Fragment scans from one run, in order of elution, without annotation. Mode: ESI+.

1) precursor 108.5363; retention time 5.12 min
87.0029 [100]
95.0117 [67]
96.0087 [58]
86.0072 [25]

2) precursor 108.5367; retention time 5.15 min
96.0091 [100]
87.0022 [63]
89.0125 [47]
96.0265 [46]
100.9411 [31]
86.0081 [27]
90.8906 [25]

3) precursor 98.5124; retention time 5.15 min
87.0032 [100]
97.0095 [52]
96.0079 [35]
88.0083 [27]

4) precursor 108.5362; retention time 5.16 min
96.0123 [100]
87.0058 [98]
92.0602 [59]
86.0049 [54]
99.9456 [46]
97.0076 [34]
89.0110 [33]
89.9663 [33]

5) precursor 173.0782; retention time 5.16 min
173.0784 [100]
149.9418 [26]
104.0309 [16]
155.9773 [13]
157.0886 [11]
131.9745 [10]
137.0933 [10]
150.9654 [10]
168.9837 [9]
131.9335 [9]
149.0143 [9]
142.9568 [7]
150.0110 [7]
139.0159 [5]

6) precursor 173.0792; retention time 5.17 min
173.0785 [100]
149.9405 [20]
169.9498 [14]
113.0824 [12]
133.9848 [11]
132.9314 [11]
159.9901 [11]
122.0202 [10]
157.1257 [9]
131.9262 [8]
155.9729 [8]
167.9727 [8]
133.9277 [7]
109.0993 [7]

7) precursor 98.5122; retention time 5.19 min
87.0051 [100]
96.0090 [47]
97.0079 [20]
96.1029 [11]
95.0118 [11]

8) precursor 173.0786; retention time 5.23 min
173.0783 [100]
155.9625 [13]
149.9417 [12]
97.9898 [10]
162.9444 [8]
150.0183 [8]
157.1219 [7]
148.9724 [7]
146.9852 [7]
84.9607 [6]
167.0088 [6]

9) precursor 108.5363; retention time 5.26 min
87.0052 [100]
98.0147 [29]
96.0088 [27]
95.0104 [20]
86.0056 [20]

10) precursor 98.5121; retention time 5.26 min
96.0077 [100]
87.0049 [71]
86.9118 [51]
96.0481 [41]

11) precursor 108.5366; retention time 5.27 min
87.0030 [100]
96.0067 [64]
105.0137 [37]
98.0145 [36]
106.0140 [35]
99.9166 [20]
81.0702 [15]

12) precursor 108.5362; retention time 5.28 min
87.0045 [100]
96.0119 [61]
105.0187 [45]
104.0119 [38]
86.1092 [22]

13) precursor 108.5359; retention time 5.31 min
87.0048 [100]
96.0094 [72]
95.0076 [58]
106.0155 [58]
86.0056 [49]
77.0014 [39]
82.9979 [36]

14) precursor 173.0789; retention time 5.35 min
173.0792 [100]
131.9298 [23]
149.9400 [18]
150.0150 [14]
84.9612 [10]
90.8988 [9]
86.0959 [9]
155.9717 [8]
121.0999 [8]
119.9437 [8]
132.0062 [8]
139.0155 [7]
150.9666 [7]
151.9384 [6]

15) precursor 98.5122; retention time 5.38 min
96.0092 [100]
87.0060 [69]
78.0002 [18]

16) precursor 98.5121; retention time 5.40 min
98.5119 [100]
96.0088 [27]
87.0038 [19]

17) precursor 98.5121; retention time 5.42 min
87.0002 [100]
96.0102 [94]
85.9968 [54]
95.0095 [45]
90.9482 [26]
96.0716 [16]

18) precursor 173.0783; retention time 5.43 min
173.0802 [100]
149.9403 [18]
150.0130 [17]
131.9276 [17]
167.9543 [15]
116.0073 [11]
154.0867 [10]
111.9849 [9]
98.9767 [7]
151.0084 [7]
90.9040 [5]
131.9714 [5]
158.0020 [5]
95.0637 [4]

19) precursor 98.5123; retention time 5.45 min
96.0117 [100]
87.0037 [66]

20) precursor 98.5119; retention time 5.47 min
87.0037 [100]
96.0099 [100]
78.0020 [15]
81.0680 [10]
90.9461 [9]

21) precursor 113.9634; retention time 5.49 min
113.9626 [100]
90.9472 [34]
100.0251 [18]
102.0118 [17]
84.9596 [11]
108.9576 [7]

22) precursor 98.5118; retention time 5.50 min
96.0106 [100]
78.0003 [39]
87.0038 [26]

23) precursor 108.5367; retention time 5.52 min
87.0057 [100]
96.0091 [43]
90.9485 [30]
105.0104 [30]
99.0130 [27]
107.0184 [25]
95.0119 [23]

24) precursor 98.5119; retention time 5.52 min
87.0040 [100]
96.0091 [87]
90.9487 [21]

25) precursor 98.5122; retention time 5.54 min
87.0053 [100]
96.0126 [69]
77.9984 [61]
88.0209 [38]
95.9979 [24]

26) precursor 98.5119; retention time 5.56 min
98.5124 [100]
96.0085 [46]
96.5112 [14]
87.5046 [9]
78.0005 [8]

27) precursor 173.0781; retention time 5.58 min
173.0785 [100]
149.9374 [45]
150.0140 [27]
167.9517 [19]
131.0504 [19]
140.0435 [14]
144.0233 [13]
157.1214 [13]
87.0419 [12]
142.0523 [10]
167.0112 [10]
139.1113 [9]
155.9725 [7]
150.9617 [5]

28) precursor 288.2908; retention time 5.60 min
288.2867 [100]
106.0844 [12]
258.1747 [8]
284.1575 [7]
88.0751 [6]
286.1917 [6]
181.1195 [6]
270.9712 [6]
246.0792 [5]
223.1213 [5]
266.9963 [5]
187.0742 [4]
137.0107 [4]
151.0904 [4]

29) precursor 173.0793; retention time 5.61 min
173.0764 [100]
150.0137 [28]
149.9441 [26]
155.9770 [16]
131.9295 [11]
148.9951 [9]
153.9502 [9]
150.9565 [9]
154.9677 [8]
167.9511 [8]
165.9907 [8]
84.0811 [7]
151.9308 [7]
132.9617 [6]

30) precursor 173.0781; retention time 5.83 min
173.0786 [100]
149.9388 [23]
167.9494 [19]
155.9728 [14]
143.1027 [9]
89.0225 [9]
118.9748 [7]
156.9820 [7]
150.9672 [7]
154.9653 [7]
141.0719 [6]
131.9837 [6]
133.0512 [5]

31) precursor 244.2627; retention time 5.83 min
244.2634 [100]
197.9983 [9]
192.0586 [8]
212.0242 [8]
225.0504 [8]
179.1784 [7]
151.1247 [7]
205.0178 [7]
215.0246 [7]
124.0646 [6]
227.0649 [6]
167.0430 [5]
203.9719 [5]
83.0830 [5]

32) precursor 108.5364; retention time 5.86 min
107.0165 [100]
86.0010 [90]
76.9977 [85]
97.0134 [73]
85.0014 [66]
96.0077 [54]

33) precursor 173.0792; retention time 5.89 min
173.0782 [100]
149.9416 [21]
150.0131 [14]
109.0970 [11]
133.9260 [11]
126.9309 [8]
132.9571 [8]
131.9266 [7]
168.0844 [7]

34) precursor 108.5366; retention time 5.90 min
87.0031 [100]
90.0647 [39]
105.0125 [38]
96.0102 [33]

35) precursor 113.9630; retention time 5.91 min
113.9641 [100]
90.9449 [80]
108.9568 [53]
102.0294 [26]
93.9546 [19]
100.9408 [11]

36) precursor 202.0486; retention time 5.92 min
202.0469 [100]
116.9864 [19]
188.9244 [15]
87.0322 [15]
176.0267 [14]
155.9688 [14]
177.9506 [14]
147.1388 [12]
136.9478 [10]
167.1048 [10]
200.1730 [10]
118.9409 [10]
115.9831 [7]

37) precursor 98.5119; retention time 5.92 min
96.0116 [100]
87.0640 [75]
88.0219 [45]

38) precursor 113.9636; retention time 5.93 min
113.9639 [100]
112.0402 [19]
96.0458 [17]
81.0159 [15]
98.0595 [11]
100.9420 [11]
111.9936 [8]
108.9572 [8]

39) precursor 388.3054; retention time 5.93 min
388.3023 [100]
85.0272 [22]
354.9441 [12]
145.0508 [12]
361.9760 [11]
143.0401 [10]
204.9756 [10]
171.0542 [9]
255.0248 [9]
83.0163 [8]
227.0380 [8]
302.0526 [8]
323.1085 [8]
385.9128 [8]

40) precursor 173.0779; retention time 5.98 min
173.0802 [100]
150.9653 [14]
149.9421 [14]
114.9607 [9]
86.0640 [8]
149.0289 [7]
134.0110 [7]
146.9353 [7]
167.9525 [7]
153.0565 [6]
154.9375 [6]
167.0122 [5]
99.1112 [5]
116.0670 [5]

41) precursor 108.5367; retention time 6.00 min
87.0042 [100]
86.0072 [44]
96.0118 [35]
105.0161 [31]
90.9460 [29]

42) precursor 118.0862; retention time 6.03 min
118.0858 [100]
108.0119 [8]

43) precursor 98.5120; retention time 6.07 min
96.0103 [100]
87.0049 [79]
88.0243 [33]
95.9847 [27]
88.0036 [10]

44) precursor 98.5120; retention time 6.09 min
96.0096 [100]
87.0044 [60]
97.0105 [25]
91.9060 [12]
88.0245 [11]
96.0389 [7]

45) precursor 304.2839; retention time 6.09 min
304.2814 [100]
256.2645 [11]
302.2744 [4]
257.2781 [3]
218.0992 [3]
121.0780 [3]
105.0633 [3]
132.1046 [3]
275.0716 [3]
283.9637 [3]
83.0201 [2]
97.1016 [2]
105.8922 [2]
269.7750 [2]

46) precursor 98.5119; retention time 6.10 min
96.0104 [100]
87.0035 [35]
97.0089 [24]
79.0201 [17]
88.0050 [15]
90.9498 [10]

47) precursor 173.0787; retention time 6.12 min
173.0773 [100]
149.9387 [21]
131.0359 [14]
150.0163 [14]
117.0152 [10]
150.9605 [9]
148.9520 [7]
91.0526 [6]
87.9511 [5]
92.9001 [5]
167.9473 [5]

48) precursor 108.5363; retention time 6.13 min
87.0031 [100]
95.0106 [62]
96.0087 [51]
85.9933 [28]
88.9997 [12]

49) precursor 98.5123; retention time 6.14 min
96.0091 [100]
87.0047 [87]
88.9538 [14]
88.0233 [13]

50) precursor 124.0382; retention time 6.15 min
124.0380 [100]
119.0765 [9]
100.0311 [7]
113.9643 [6]
103.9473 [5]
90.9520 [5]

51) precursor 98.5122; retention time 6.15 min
96.0101 [100]
87.0020 [99]
86.0061 [55]
97.0084 [29]

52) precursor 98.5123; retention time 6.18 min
87.0050 [100]
95.0122 [15]
96.0060 [7]

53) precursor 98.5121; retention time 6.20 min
96.0087 [100]
87.0051 [88]
96.0850 [21]
74.9364 [19]
96.1345 [15]

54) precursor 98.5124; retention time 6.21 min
96.0084 [100]
87.0037 [43]
88.0253 [26]

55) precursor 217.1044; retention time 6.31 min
217.1047 [100]
170.9881 [14]
132.9737 [11]
116.9716 [11]
202.1378 [11]
111.0124 [10]
158.0817 [9]
191.1434 [9]
169.9451 [8]
161.1178 [8]
97.0648 [7]
127.0130 [7]
171.0334 [7]
174.9606 [7]

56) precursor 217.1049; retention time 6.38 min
217.1042 [100]
192.9766 [15]
174.9309 [10]
195.0036 [9]
105.0715 [9]
150.9668 [9]
195.9614 [8]
133.9728 [8]
207.8863 [8]
161.0556 [7]
193.0010 [6]
149.0721 [6]
198.0743 [6]
162.0770 [5]

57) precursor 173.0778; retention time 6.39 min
173.0791 [100]
149.9415 [17]
132.9590 [9]
134.0598 [9]
168.0240 [9]
76.9159 [8]
128.0490 [8]
150.0083 [8]
131.9287 [7]
139.1094 [7]
131.9732 [7]
150.9643 [7]
155.1085 [7]
125.9574 [6]

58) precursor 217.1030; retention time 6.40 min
174.9468 [100]
193.0168 [100]
129.0560 [92]
171.9549 [87]
174.9798 [84]
211.0087 [71]
138.0687 [63]
151.9445 [61]
183.1013 [58]
188.1083 [58]
134.9791 [55]
185.0468 [50]
172.9515 [47]
139.9998 [45]

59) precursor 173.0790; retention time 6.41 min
173.0778 [100]
149.9423 [21]
127.1113 [12]
131.9298 [11]
132.8734 [10]
141.0237 [10]
90.9029 [9]
150.9648 [8]
151.9727 [8]
155.9731 [8]
132.9546 [7]
130.9338 [6]

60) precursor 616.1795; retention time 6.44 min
616.1743 [100]
498.1572 [33]
557.1680 [26]
558.1741 [18]
559.1788 [16]
497.1371 [14]
573.0546 [10]
269.7744 [10]
610.8496 [10]
139.1214 [9]
334.8368 [9]
367.1430 [9]
517.7855 [9]
187.0509 [9]

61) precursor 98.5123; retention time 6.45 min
87.0045 [100]
96.0086 [82]
88.0252 [36]
78.0905 [25]
86.0037 [24]
88.9520 [22]

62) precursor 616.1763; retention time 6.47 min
616.1793 [100]
557.1644 [33]
498.1470 [27]
558.1692 [17]
614.1749 [15]
495.1403 [8]
437.1926 [6]
462.2034 [6]
378.0724 [5]
555.1454 [5]
568.6385 [5]
499.1586 [5]
229.0823 [5]
497.1428 [5]

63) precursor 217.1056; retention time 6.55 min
217.1046 [100]
132.9599 [14]
153.0060 [14]
174.9636 [13]
192.9684 [12]
136.8831 [10]
98.9766 [9]
190.9552 [9]
212.9874 [9]
133.9240 [8]
144.9833 [8]
204.0163 [8]
215.1893 [8]
139.9999 [8]

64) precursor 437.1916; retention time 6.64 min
437.1906 [100]
164.0880 [11]
244.9322 [9]
219.0993 [8]
343.2106 [8]
153.1225 [7]
289.2224 [7]
127.0114 [6]
142.9348 [6]
293.1638 [6]
215.0561 [6]
274.9879 [6]
344.0901 [6]
280.9767 [5]

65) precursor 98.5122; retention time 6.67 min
96.0081 [100]
87.0037 [72]
82.0695 [35]
95.0143 [24]

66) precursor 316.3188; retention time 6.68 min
316.3226 [100]
211.0748 [11]
149.0624 [8]
305.1628 [7]
85.1015 [7]
116.9883 [7]
107.0906 [7]
217.0016 [6]
249.9828 [6]
189.0938 [5]
183.0385 [5]
226.8250 [5]
299.0593 [5]
309.1580 [5]

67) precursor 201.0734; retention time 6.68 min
201.0757 [100]
155.9771 [92]
194.9893 [62]
98.9725 [60]
187.1022 [60]
143.0534 [49]
179.0362 [49]
182.9883 [47]
176.0312 [43]
183.0277 [43]
159.9676 [41]
147.0824 [38]
177.9805 [34]
135.9402 [32]

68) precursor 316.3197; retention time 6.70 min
316.3211 [100]
127.1135 [13]
243.0220 [12]
125.1351 [11]
211.0573 [11]
293.9445 [11]
97.1013 [10]
265.9543 [10]
149.0608 [9]
281.2107 [9]
133.0967 [9]
158.9959 [8]
292.7974 [8]
169.0090 [8]

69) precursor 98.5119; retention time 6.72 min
96.0094 [100]
87.0114 [71]
90.9465 [40]

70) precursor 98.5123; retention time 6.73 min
96.0111 [100]
97.0098 [20]
77.9983 [20]
79.0207 [10]
88.0049 [7]

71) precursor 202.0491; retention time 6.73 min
202.0482 [100]
111.0176 [16]
118.9418 [16]
122.0573 [15]
159.9452 [15]
129.0341 [14]
140.0871 [14]
161.0989 [13]
177.9499 [12]
100.9334 [11]
177.9819 [10]
87.0310 [10]
142.0307 [10]
116.0014 [9]

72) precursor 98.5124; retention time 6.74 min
96.0088 [100]
87.0042 [84]
97.0076 [20]
95.0115 [16]
88.0226 [15]
77.9990 [9]

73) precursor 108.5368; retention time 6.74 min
96.0112 [100]
87.0050 [18]
105.0163 [18]
95.0123 [15]
85.9938 [7]

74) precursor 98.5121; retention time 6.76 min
87.0041 [100]
96.0094 [93]
90.9472 [18]
87.0837 [17]

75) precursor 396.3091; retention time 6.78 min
396.3090 [100]
85.0281 [31]
379.3198 [25]
261.0592 [11]
386.8742 [11]
357.4009 [10]
115.1133 [9]
328.7765 [8]
137.1341 [8]
337.9834 [8]
337.1141 [8]
98.0219 [8]
220.9619 [8]
309.0449 [8]

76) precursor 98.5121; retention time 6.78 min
96.0093 [100]
87.0031 [85]
86.0044 [25]
97.0102 [24]
90.9474 [23]
88.0218 [19]

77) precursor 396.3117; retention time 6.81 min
396.3072 [100]
139.1142 [18]
255.1414 [16]
335.9637 [14]
379.3090 [14]
151.1418 [13]
222.7905 [13]
363.6957 [12]
366.0702 [12]
372.2202 [12]
311.1960 [11]
241.1463 [10]
192.8418 [10]
217.2017 [10]

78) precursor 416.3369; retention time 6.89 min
416.3386 [100]
119.0841 [39]
85.0272 [15]
135.0820 [9]
145.0522 [6]
144.1004 [6]
313.0800 [4]
339.2470 [4]
209.0353 [3]
111.0344 [3]
353.1534 [3]
274.9093 [3]
103.0404 [3]
124.0931 [3]

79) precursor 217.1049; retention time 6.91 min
217.1039 [100]
134.9344 [15]
135.1191 [14]
193.9275 [11]
202.1410 [10]
195.0190 [9]
98.9755 [9]
151.9363 [9]
163.1115 [9]
171.0672 [9]
149.0121 [8]
177.0157 [8]
111.9874 [7]
174.9611 [7]

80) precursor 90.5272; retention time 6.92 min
88.0238 [100]
87.0046 [17]
85.5168 [8]
88.3855 [5]

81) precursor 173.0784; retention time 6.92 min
173.0786 [100]
149.9385 [27]
131.9326 [11]
130.9617 [7]
130.0434 [6]
115.9557 [6]
114.9475 [5]
155.9738 [5]
153.9632 [5]

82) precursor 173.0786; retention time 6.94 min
173.0781 [100]
149.9423 [12]
150.0142 [7]
167.9510 [7]
153.9532 [6]
157.1278 [5]
90.9051 [4]
121.0049 [4]
118.9137 [4]
148.9417 [4]
165.0404 [3]
154.9649 [3]

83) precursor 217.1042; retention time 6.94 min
217.1036 [100]
173.9819 [13]
137.0988 [9]
134.9989 [8]
133.9303 [8]
151.9366 [7]
158.1262 [7]
203.0567 [7]
136.9315 [6]
155.9687 [6]
193.1392 [6]
156.9827 [5]
174.9549 [4]
176.9487 [3]

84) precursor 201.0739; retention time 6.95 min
177.9553 [100]
201.0726 [94]
167.0574 [50]
116.9902 [44]
129.9973 [36]
120.0565 [33]
159.9419 [29]
195.9667 [29]
138.8944 [28]
134.9974 [24]
177.9800 [24]
87.0323 [19]
98.9760 [19]
176.9857 [19]

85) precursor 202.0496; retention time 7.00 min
202.0490 [100]
87.0338 [15]
118.9424 [13]
147.1330 [12]
167.1031 [12]
185.1570 [12]
185.1207 [12]
147.0820 [10]
196.9694 [10]
176.0227 [9]
160.0456 [9]
177.9503 [9]
142.1224 [8]
195.9659 [7]

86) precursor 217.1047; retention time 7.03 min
217.1039 [100]
89.0635 [10]
189.0164 [9]
153.0012 [8]
190.9895 [8]
170.9838 [7]
180.9393 [5]
174.9818 [5]
176.0216 [5]
174.9009 [4]
153.9335 [3]

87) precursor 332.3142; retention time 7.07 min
332.3161 [100]
284.2914 [25]
285.3017 [8]
207.1288 [6]
297.0910 [6]
263.2407 [6]
219.9926 [5]
299.0905 [5]
217.1838 [5]
98.9867 [5]
177.0313 [4]
190.9342 [4]
219.2143 [4]
287.1588 [4]

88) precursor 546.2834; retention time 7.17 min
505.2336 [100]
361.2728 [58]
184.0701 [48]
195.0051 [29]
506.2328 [23]
287.2345 [23]
544.3256 [23]
99.9460 [21]
487.2255 [17]
88.0380 [16]
305.2180 [15]
497.2057 [14]
528.2654 [13]
106.0520 [13]

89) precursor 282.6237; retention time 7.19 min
154.9418 [100]
172.9496 [41]
252.9574 [31]
113.0576 [27]
250.0948 [27]
132.9951 [26]
217.9744 [26]
229.0752 [26]
265.2635 [26]
215.9895 [25]
111.1179 [24]
236.0850 [24]
267.0856 [24]
198.0097 [24]

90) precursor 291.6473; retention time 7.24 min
184.0735 [100]
104.1093 [91]
90.9742 [50]
157.0179 [48]
210.9718 [42]
190.9596 [41]
273.0015 [38]
187.0153 [35]
204.0143 [35]
162.9469 [34]
165.0508 [34]
274.9893 [34]
101.0015 [33]
255.2309 [32]

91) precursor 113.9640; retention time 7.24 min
113.9660 [100]
109.0133 [49]
90.9443 [31]
93.9533 [24]

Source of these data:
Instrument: maXis
Sample: run type: pooled QC
Dataset: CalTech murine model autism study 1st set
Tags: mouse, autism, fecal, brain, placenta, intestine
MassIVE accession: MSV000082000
